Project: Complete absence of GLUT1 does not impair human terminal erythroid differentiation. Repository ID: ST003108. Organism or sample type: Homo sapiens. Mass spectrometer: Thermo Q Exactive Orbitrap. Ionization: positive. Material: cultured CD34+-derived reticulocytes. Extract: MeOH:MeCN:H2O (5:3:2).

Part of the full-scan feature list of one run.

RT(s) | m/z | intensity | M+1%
110 | 118.968 | 2.5e4 | -
110 | 131.086 | 2.0e4 | -
110 | 135.927 | 1.9e4 | -
110 | 91.505 | 2.9e5 | -
110 | 169.122 | 1.9e5 | -
110 | 202.180 | 1.8e5 | -
110 | 174.957 | 1.8e5 | -
110 | 151.112 | 1.5e5 | -
110 | 143.959 | 1.3e5 | -
110 | 199.169 | 1.3e5 | -
110 | 186.981 | 1.3e5 | -
110 | 133.014 | 1.2e5 | -
110 | 242.102 | 1.0e5 | -
110 | 133.930 | 9.7e4 | -
110 | 90.009 | 9.0e4 | -
110 | 123.081 | 8.2e4 | -
110 | 184.170 | 8.1e4 | -
110 | 140.996 | 7.3e4 | -
110 | 208.131 | 7.2e4 | -
110 | 345.227 | 7.1e4 | -
110 | 239.162 | 5.1e4 | -
110 | 314.232 | 4.9e4 | -
110 | 100.957 | 3.8e4 | -
110 | 140.962 | 3.8e4 | -
110 | 79.997 | 3.6e4 | -
110 | 207.138 | 3.5e4 | -
110 | 137.987 | 3.3e4 | -
110 | 180.990 | 3.0e4 | -
110 | 196.017 | 2.7e4 | -
110 | 128.107 | 1.9e4 | -
111 | 111.522 | 2.5e5 | -
111 | 110.522 | 2.3e5 | -
111 | 240.086 | 2.2e5 | -
111 | 109.522 | 1.9e5 | -
111 | 113.017 | 1.7e5 | -
111 | 184.097 | 1.3e5 | -
111 | 89.009 | 1.0e5 | -
111 | 101.509 | 4.9e4 | -
111 | 195.993 | 4.6e4 | -
111 | 266.172 | 4.5e4 | -
111 | 92.504 | 4.2e4 | -
111 | 167.986 | 4.0e4 | -
111 | 138.980 | 3.9e4 | -
111 | 142.991 | 3.3e4 | -
111 | 135.925 | 3.0e4 | -
111 | 461.125 | 2.9e4 | -
111 | 167.998 | 2.7e4 | -
111 | 91.007 | 2.6e4 | -
111 | 135.003 | 2.4e4 | -
111 | 188.978 | 1.8e4 | -
111 | 331.209 | 2.4e5 | -
111 | 247.047 | 2.1e5 | -
111 | 67.055 | 2.1e5 | -
111 | 117.960 | 2.0e5 | -
111 | 81.071 | 2.0e5 | -
111 | 142.051 | 1.8e5 | -
111 | 267.159 | 1.7e5 | -
111 | 496.339 | 1.7e5 | 35
111 | 107.086 | 1.5e5 | -
111 | 195.099 | 1.2e5 | -
111 | 528.236 | 1.2e5 | -
111 | 182.962 | 1.1e5 | -
111 | 286.073 | 1.0e5 | -
111 | 68.994 | 1.0e5 | -
111 | 98.962 | 9.7e4 | -
111 | 326.253 | 9.5e4 | -
111 | 143.049 | 9.5e4 | -
111 | 249.043 | 9.5e4 | -
111 | 288.074 | 8.8e4 | -
111 | 141.051 | 8.4e4 | -
111 | 217.107 | 8.1e4 | -
111 | 235.018 | 7.7e4 | -
111 | 79.000 | 6.5e4 | -
111 | 300.289 | 5.7e4 | -
111 | 197.117 | 5.3e4 | -
111 | 302.196 | 4.0e4 | -
111 | 209.117 | 3.6e4 | -
111 | 130.086 | 2.9e4 | -
111 | 128.963 | 2.8e4 | -
111 | 70.992 | 2.8e4 | -
111 | 91.055 | 2.8e4 | -
111 | 142.122 | 2.7e4 | -
111 | 518.321 | 2.6e4 | -
111 | 92.007 | 2.4e4 | -
111 | 156.042 | 2.0e4 | -
111 | 217.979 | 1.9e4 | -
111 | 142.984 | 1.9e4 | -
111 | 159.117 | 1.9e4 | -
112 | 146.060 | 3.1e5 | -
112 | 118.065 | 3.0e5 | -
112 | 185.114 | 2.7e5 | -
112 | 166.086 | 2.2e5 | -
112 | 328.248 | 1.6e5 | -
112 | 107.071 | 1.6e5 | -
112 | 158.986 | 1.5e5 | -
112 | 252.157 | 1.3e5 | -
112 | 279.204 | 1.2e5 | -
112 | 195.138 | 1.1e5 | -
112 | 112.967 | 1.1e5 | -
112 | 230.175 | 1.0e5 | -
112 | 89.060 | 9.5e4 | -
112 | 88.510 | 8.1e4 | -
112 | 181.014 | 7.8e4 | -
112 | 331.128 | 7.6e4 | -
112 | 152.995 | 7.2e4 | -
112 | 143.981 | 6.1e4 | -
112 | 69.995 | 5.7e4 | -
112 | 307.151 | 5.4e4 | -
112 | 382.271 | 4.9e4 | -
112 | 225.149 | 4.4e4 | -
112 | 330.227 | 4.1e4 | -
112 | 249.148 | 3.9e4 | -
112 | 114.017 | 3.8e4 | -
112 | 812.544 | 3.8e4 | -
112 | 112.518 | 3.7e4 | -
112 | 177.127 | 3.6e4 | -
112 | 179.107 | 3.6e4 | -
112 | 381.260 | 3.6e4 | -
112 | 494.192 | 3.5e4 | -
112 | 178.949 | 3.4e4 | -
112 | 119.957 | 2.5e4 | -
112 | 219.138 | 2.4e4 | -
112 | 155.991 | 2.3e4 | -
112 | 261.017 | 2.4e5 | -
112 | 223.988 | 1.9e5 | -
112 | 522.355 | 1.7e5 | -
112 | 259.016 | 1.7e5 | -
112 | 207.159 | 1.6e5 | -
112 | 367.209 | 1.6e5 | -
112 | 255.112 | 1.5e5 | -
112 | 316.248 | 1.4e5 | -
112 | 196.097 | 1.4e5 | -
112 | 180.065 | 1.3e5 | -
112 | 217.990 | 1.2e5 | -
112 | 327.216 | 1.1e5 | -
112 | 111.519 | 1.0e5 | -
112 | 207.017 | 9.4e4 | -
112 | 140.951 | 8.0e4 | -
112 | 275.196 | 6.9e4 | -
112 | 178.991 | 6.4e4 | -
112 | 186.222 | 5.6e4 | -
112 | 207.099 | 5.3e4 | -
112 | 130.522 | 4.4e4 | -
112 | 227.128 | 4.2e4 | -
112 | 209.013 | 3.9e4 | -
112 | 213.185 | 3.1e4 | -
112 | 223.133 | 3.0e4 | -
112 | 221.153 | 2.7e4 | -
112 | 160.984 | 2.4e4 | -
112 | 140.985 | 2.0e4 | -
112 | 237.109 | 2.0e4 | -
112 | 528.180 | 1.4e5 | 26
112 | 131.534 | 1.4e5 | -
112 | 159.065 | 1.1e5 | -
112 | 353.116 | 1.0e5 | -
112 | 167.107 | 8.5e4 | -
112 | 241.068 | 7.9e4 | -
112 | 152.017 | 4.0e4 | -
112 | 550.162 | 3.4e4 | -
112 | 136.076 | 1.8e4 | -
113 | 183.078 | 2.5e5 | -
113 | 149.060 | 7.8e4 | -
113 | 143.107 | 6.5e4 | -
113 | 132.531 | 6.1e4 | -
113 | 268.063 | 4.2e4 | -
113 | 270.063 | 3.9e4 | -
113 | 217.159 | 2.4e4 | -
113 | 92.038 | 1.8e4 | -
113 | 357.088 | 3.0e5 | -
113 | 341.196 | 1.6e5 | -
113 | 285.133 | 1.4e5 | -
113 | 181.159 | 1.2e5 | -
113 | 363.177 | 1.2e5 | -
113 | 195.102 | 1.2e5 | -
113 | 267.123 | 1.2e5 | -
113 | 114.038 | 1.1e5 | -
113 | 213.112 | 9.7e4 | -
113 | 149.096 | 8.9e4 | -
113 | 235.094 | 8.7e4 | -
113 | 217.081 | 6.9e4 | -
113 | 253.180 | 5.8e4 | -
113 | 323.184 | 4.2e4 | -
113 | 163.112 | 2.7e4 | -
113 | 119.086 | 2.2e4 | -
114 | 183.138 | 2.5e5 | -
114 | 198.185 | 2.1e5 | 11
114 | 301.285 | 1.8e5 | -
114 | 424.282 | 1.7e5 | -
114 | 165.128 | 1.4e5 | -
114 | 165.991 | 1.1e5 | -
114 | 147.117 | 1.0e5 | -
114 | 163.148 | 8.8e4 | -
114 | 139.112 | 8.5e4 | -
114 | 163.115 | 7.8e4 | -
114 | 296.256 | 7.5e4 | -
114 | 121.101 | 6.9e4 | -
114 | 111.117 | 6.5e4 | -
114 | 342.264 | 6.5e4 | -
114 | 293.173 | 5.9e4 | -
114 | 523.359 | 5.4e4 | -
114 | 157.122 | 4.2e4 | -
114 | 173.117 | 4.0e4 | -
114 | 318.279 | 3.6e4 | -
114 | 544.337 | 3.6e4 | -
114 | 223.169 | 3.4e4 | -
114 | 124.965 | 2.9e4 | -
114 | 108.518 | 2.6e4 | -
114 | 140.089 | 2.5e4 | -
114 | 291.156 | 2.5e4 | -
114 | 397.238 | 2.2e4 | -
114 | 354.932 | 1.9e4 | -
114 | 202.126 | 1.9e4 | -
114 | 478.329 | 1.7e4 | -
114 | 318.300 | 2.1e5 | -
114 | 208.170 | 1.9e5 | -
114 | 180.175 | 1.6e5 | -
114 | 384.295 | 1.5e5 | -
114 | 367.269 | 1.2e5 | -
114 | 290.269 | 1.2e5 | -
114 | 207.124 | 9.1e4 | -
114 | 227.164 | 7.4e4 | -
114 | 209.154 | 7.1e4 | -
114 | 195.115 | 6.8e4 | -
114 | 389.251 | 6.3e4 | -
114 | 235.169 | 5.1e4 | -
114 | 205.017 | 4.3e4 | -
114 | 398.266 | 4.3e4 | -
114 | 480.345 | 4.0e4 | -
114 | 362.217 | 3.3e4 | -
114 | 347.160 | 3.1e4 | -
114 | 173.133 | 3.0e4 | -
114 | 410.410 | 3.0e4 | -
114 | 367.173 | 2.5e4 | -
114 | 241.180 | 2.5e4 | -
114 | 90.092 | 2.4e4 | -
114 | 289.201 | 2.3e4 | -
114 | 387.274 | 1.6e5 | -
114 | 151.112 | 1.6e5 | -
114 | 405.285 | 1.4e5 | -
114 | 141.091 | 6.0e4 | -
114 | 200.996 | 4.8e4 | -
114 | 369.264 | 4.7e4 | -
114 | 224.988 | 1.6e4 | -
115 | 254.248 | 1.3e5 | -
115 | 90.977 | 6.7e4 | -
115 | 80.949 | 6.5e4 | -
115 | 422.311 | 5.4e4 | -
115 | 199.131 | 4.3e4 | -
115 | 102.037 | 3.7e4 | -
115 | 213.983 | 3.5e4 | -
115 | 177.149 | 3.4e4 | -
115 | 356.279 | 5.0e4 | -
115 | 136.062 | 1.5e4 | -
116 | 344.279 | 2.6e5 | -
116 | 256.263 | 8.5e4 | -
116 | 353.280 | 7.6e4 | -
116 | 375.262 | 5.8e4 | -
116 | 297.091 | 4.5e4 | -
116 | 304.284 | 3.2e4 | -
116 | 101.060 | 1.9e4 | -
116 | 622.408 | 1.8e4 | -
116 | 185.154 | 1.6e4 | -
116 | 244.263 | 2.1e5 | 15
116 | 230.211 | 1.8e5 | -
116 | 536.336 | 1.5e5 | -
116 | 145.104 | 1.5e5 | -
116 | 376.224 | 1.1e5 | -
116 | 227.201 | 8.7e4 | -
116 | 163.990 | 8.0e4 | -
116 | 552.331 | 7.3e4 | -
116 | 187.130 | 4.9e4 | -
116 | 354.318 | 4.1e4 | -
116 | 215.164 | 3.8e4 | -
116 | 375.155 | 3.7e4 | -
116 | 127.094 | 3.4e4 | -
116 | 249.185 | 2.7e4 | -
116 | 267.195 | 2.7e4 | -
116 | 155.143 | 2.4e4 | -
116 | 155.994 | 2.4e4 | -
116 | 190.967 | 2.2e4 | -
116 | 237.185 | 2.2e4 | -
116 | 216.142 | 2.1e4 | -
116 | 383.259 | 1.8e4 | -
116 | 255.195 | 1.8e4 | -
116 | 307.189 | 1.5e4 | -
117 | 236.162 | 2.7e5 | -
117 | 365.277 | 1.7e5 | -
117 | 280.263 | 1.5e5 | -
117 | 197.154 | 1.3e5 | -
117 | 179.143 | 1.0e5 | -
117 | 240.232 | 7.7e4 | -
117 | 161.132 | 6.7e4 | -
117 | 133.101 | 6.1e4 | -
117 | 258.206 | 5.8e4 | -
117 | 240.196 | 5.7e4 | -
117 | 191.104 | 5.1e4 | -
117 | 407.755 | 3.0e4 | 53
117 | 327.180 | 2.8e4 | -
117 | 141.127 | 2.7e4 | -
117 | 122.964 | 2.3e4 | -
117 | 357.301 | 2.0e4 | -
117 | 241.143 | 1.9e4 | -
117 | 258.170 | 1.8e4 | -
117 | 251.201 | 1.6e4 | -
117 | 506.360 | 1.6e4 | -
117 | 291.195 | 1.5e4 | -
117 | 814.557 | 1.4e4 | -
117 | 813.547 | 1.2e4 | -
117 | 272.258 | 2.1e5 | 19
117 | 370.295 | 1.4e5 | -
117 | 255.113 | 1.3e5 | -
117 | 236.237 | 7.0e4 | -
117 | 374.207 | 6.5e4 | -
117 | 286.274 | 5.4e4 | -
117 | 285.290 | 5.3e4 | -
117 | 345.144 | 4.9e4 | -
117 | 144.138 | 4.4e4 | -
117 | 443.232 | 4.0e4 | -
117 | 268.263 | 3.8e4 | -
117 | 788.546 | 3.5e4 | -
117 | 259.169 | 2.9e4 | -
117 | 311.221 | 2.7e4 | -
117 | 225.185 | 2.6e4 | -
117 | 357.049 | 2.2e4 | -
117 | 434.050 | 1.9e4 | -
117 | 702.213 | 1.8e4 | -
117 | 622.444 | 1.8e4 | -
117 | 349.198 | 1.5e4 | -
117 | 442.337 | 7.6e4 | -
117 | 277.216 | 5.2e4 | -
117 | 320.295 | 4.0e4 | -
117 | 742.525 | 3.7e4 | -
117 | 375.211 | 3.2e4 | -
117 | 139.039 | 2.2e4 | -
117 | 181.049 | 2.2e4 | -
118 | 313.237 | 2.6e5 | 18
118 | 325.321 | 1.0e5 | -
118 | 267.096 | 6.8e4 | -
118 | 185.117 | 3.8e4 | -
118 | 311.305 | 3.3e4 | -
118 | 235.131 | 2.6e4 | -
118 | 151.075 | 2.6e4 | -
118 | 281.051 | 2.1e5 | -
118 | 219.101 | 2.0e5 | -
118 | 510.355 | 2.0e5 | 31
118 | 299.061 | 1.6e5 | -
118 | 405.284 | 1.5e5 | -
118 | 301.183 | 1.3e5 | -
118 | 339.054 | 6.5e4 | -
118 | 396.310 | 5.3e4 | -
118 | 270.315 | 4.9e4 | -
118 | 339.336 | 3.5e4 | -
118 | 532.337 | 3.3e4 | -
118 | 323.078 | 3.3e4 | -
118 | 367.295 | 3.0e4 | -
118 | 346.310 | 2.2e4 | -
118 | 367.335 | 2.1e4 | -
118 | 241.216 | 1.4e4 | -
119 | 313.321 | 2.1e5 | 20
119 | 342.373 | 2.4e4 | -
119 | 158.962 | 1.9e4 | -
119 | 122.097 | 1.3e4 | -
119 | 136.021 | 3.2e5 | -
119 | 284.294 | 1.2e5 | -
119 | 269.128 | 1.0e5 | -
119 | 254.211 | 5.1e4 | -
119 | 422.326 | 4.8e4 | -
119 | 240.268 | 4.7e4 | -
119 | 151.148 | 4.3e4 | -
119 | 233.114 | 3.9e4 | -
119 | 455.456 | 3.9e4 | -
119 | 163.075 | 3.8e4 | -
120 | 175.148 | 3.0e5 | 14
120 | 366.263 | 2.3e5 | 24
120 | 213.109 | 2.1e5 | -
120 | 373.273 | 1.2e5 | -
120 | 426.321 | 1.1e5 | -
120 | 256.263 | 1.1e5 | -
120 | 80.050 | 9.9e4 | -
120 | 273.253 | 9.5e4 | -
120 | 266.151 | 7.9e4 | -
120 | 194.081 | 7.6e4 | -
120 | 272.294 | 7.2e4 | -
120 | 355.262 | 7.1e4 | -
120 | 684.163 | 5.9e4 | 43
120 | 388.245 | 5.7e4 | -
120 | 229.180 | 3.8e4 | -
120 | 512.405 | 3.4e4 | -
120 | 269.211 | 2.1e4 | -
120 | 340.357 | 1.5e4 | -
120 | 191.128 | 1.2e5 | -
120 | 360.229 | 9.0e4 | 23
120 | 614.180 | 6.3e4 | -
120 | 422.204 | 5.5e4 | -
120 | 73.029 | 3.9e4 | -
120 | 354.263 | 3.4e4 | -
120 | 780.588 | 2.7e4 | -
120 | 97.102 | 1.7e4 | -
120 | 674.134 | 1.3e4 | -
120 | 299.305 | 2.8e5 | 17
